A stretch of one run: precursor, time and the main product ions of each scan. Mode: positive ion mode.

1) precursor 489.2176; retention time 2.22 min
<pre>
Masse 128.952 Int. 4
Masse 147.018 Int. 26
Masse 175.013 Int. 4
Masse 239.052 Int. 4
Masse 275.195 Int. 6
Masse 321.028 Int. 55
Masse 367.203 Int. 5
Masse 377.089 Int. 95
Masse 429.293 Int. 4
Masse 429.343 Int. 4
Masse 430.296 Int. 4
Masse 433.153 Int. 42
Masse 453.410 Int. 10
Masse 457.329 Int. 13
Masse 471.418 Int. 30
Masse 489.219 Int. 100
</pre>

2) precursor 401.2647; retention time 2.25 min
<pre>
Masse 95.084 Int. 2
Masse 109.065 Int. 1
Masse 133.106 Int. 2
Masse 162.119 Int. 2
Masse 197.080 Int. 2
Masse 240.233 Int. 5
Masse 281.212 Int. 4
Masse 281.225 Int. 1
Masse 299.184 Int. 3
Masse 299.229 Int. 3
Masse 300.186 Int. 6
Masse 317.252 Int. 2
Masse 341.096 Int. 12
Masse 351.288 Int. 2
Masse 352.293 Int. 3
Masse 365.258 Int. 3
Masse 384.275 Int. 1
Masse 401.266 Int. 100
</pre>

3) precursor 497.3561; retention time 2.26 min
<pre>
Masse 104.105 Int. 2
Masse 184.072 Int. 8
Masse 185.075 Int. 2
Masse 377.197 Int. 38
Masse 395.210 Int. 8
Masse 437.206 Int. 2
Masse 437.252 Int. 2
Masse 441.215 Int. 2
Masse 443.386 Int. 2
Masse 479.337 Int. 4
Masse 497.352 Int. 100
</pre>

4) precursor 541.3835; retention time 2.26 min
<pre>
Masse 104.996 Int. 1
Masse 133.085 Int. 1
Masse 184.072 Int. 1
Masse 245.150 Int. 1
Masse 261.142 Int. 2
Masse 301.210 Int. 1
Masse 319.226 Int. 4
Masse 321.241 Int. 5
Masse 459.206 Int. 7
Masse 469.405 Int. 1
Masse 481.300 Int. 3
Masse 488.418 Int. 1
Masse 505.430 Int. 3
Masse 506.436 Int. 5
Masse 523.430 Int. 1
Masse 523.451 Int. 1
Masse 524.438 Int. 7
Masse 541.386 Int. 100
</pre>

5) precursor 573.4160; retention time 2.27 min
<pre>
Masse 217.055 Int. 1
Masse 411.326 Int. 1
Masse 435.343 Int. 1
Masse 442.055 Int. 1
Masse 453.182 Int. 19
Masse 471.193 Int. 7
Masse 513.240 Int. 1
Masse 513.261 Int. 1
Masse 513.324 Int. 7
Masse 519.415 Int. 2
Masse 531.330 Int. 1
Masse 537.434 Int. 2
Masse 555.401 Int. 2
Masse 555.439 Int. 8
Masse 573.412 Int. 100
</pre>

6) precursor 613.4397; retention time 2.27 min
<pre>
Masse 279.233 Int. 2
Masse 335.124 Int. 3
Masse 361.232 Int. 3
Masse 391.356 Int. 2
Masse 392.360 Int. 4
Masse 404.378 Int. 2
Masse 406.376 Int. 3
Masse 436.350 Int. 5
Masse 482.391 Int. 2
Masse 542.464 Int. 2
Masse 553.312 Int. 2
Masse 560.473 Int. 16
Masse 578.484 Int. 34
Masse 595.431 Int. 1
Masse 596.494 Int. 17
Masse 596.520 Int. 2
Masse 613.443 Int. 100
</pre>

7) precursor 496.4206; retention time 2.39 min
<pre>
Masse 104.107 Int. 28
Masse 125.000 Int. 12
Masse 133.085 Int. 11
Masse 184.073 Int. 100
Masse 283.175 Int. 39
Masse 419.257 Int. 6
Masse 443.385 Int. 6
Masse 461.389 Int. 4
Masse 478.327 Int. 28
Masse 479.399 Int. 16
Masse 496.420 Int. 47
</pre>

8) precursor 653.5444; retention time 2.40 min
<pre>
Masse 59.063 Int. 16
Masse 104.109 Int. 3
Masse 184.071 Int. 4
Masse 185.078 Int. 5
Masse 186.086 Int. 2
Masse 487.282 Int. 11
Masse 525.371 Int. 10
Masse 563.340 Int. 2
Masse 575.354 Int. 7
Masse 593.433 Int. 5
Masse 598.266 Int. 11
Masse 636.298 Int. 7
Masse 653.548 Int. 100
</pre>

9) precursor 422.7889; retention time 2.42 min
<pre>
Masse 162.945 Int. 9
Masse 184.073 Int. 38
Masse 192.960 Int. 17
Masse 208.003 Int. 10
Masse 240.101 Int. 14
Masse 282.165 Int. 35
Masse 291.172 Int. 34
Masse 296.064 Int. 11
Masse 321.211 Int. 56
Masse 322.213 Int. 100
Masse 323.228 Int. 33
Masse 339.222 Int. 11
Masse 340.224 Int. 46
Masse 341.240 Int. 12
Masse 363.246 Int. 9
Masse 405.350 Int. 23
Masse 405.372 Int. 11
Masse 422.794 Int. 93
</pre>

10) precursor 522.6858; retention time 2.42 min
<pre>
Masse 104.107 Int. 23
Masse 124.997 Int. 8
Masse 184.073 Int. 100
Masse 189.160 Int. 6
Masse 403.212 Int. 50
Masse 427.377 Int. 7
Masse 451.401 Int. 12
Masse 463.303 Int. 7
Masse 468.385 Int. 5
Masse 491.788 Int. 8
Masse 504.349 Int. 44
Masse 504.407 Int. 5
Masse 505.427 Int. 16
Masse 506.369 Int. 8
</pre>

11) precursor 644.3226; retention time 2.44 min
<pre>
Masse 203.008 Int. 7
Masse 262.081 Int. 10
Masse 461.324 Int. 6
Masse 481.203 Int. 4
Masse 481.229 Int. 3
Masse 487.281 Int. 4
Masse 503.268 Int. 3
Masse 506.293 Int. 3
Masse 525.371 Int. 4
Masse 525.890 Int. 4
Masse 528.271 Int. 5
Masse 541.221 Int. 32
Masse 541.255 Int. 3
Masse 546.353 Int. 25
Masse 550.008 Int. 3
Masse 562.326 Int. 28
Masse 585.325 Int. 3
Masse 644.321 Int. 100
</pre>

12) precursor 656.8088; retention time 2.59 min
<pre>
Masse 525.179 Int. 9
Masse 527.184 Int. 6
Masse 528.189 Int. 5
Masse 581.242 Int. 38
Masse 582.246 Int. 11
Masse 583.248 Int. 18
Masse 584.250 Int. 29
Masse 637.305 Int. 100
Masse 638.308 Int. 24
Masse 639.311 Int. 33
Masse 640.314 Int. 96
Masse 654.332 Int. 13
Masse 656.810 Int. 18
</pre>

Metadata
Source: Homo sapiens
Preparation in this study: Serum lipid extraction.
Study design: Serum lipidomics of patients with secondary progressive multiple sclerosis (SPMS) compared with benign multiple sclerosis (BMS). The aim is to find lipid biomarkers that distinguish SPMS from BMS. Pooled plasma, lipid standards and experiment pool runs serve as controls.
Method: LC-QTOF positive mode
Material: serum
Clinical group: benign multiple sclerosis
Dataset: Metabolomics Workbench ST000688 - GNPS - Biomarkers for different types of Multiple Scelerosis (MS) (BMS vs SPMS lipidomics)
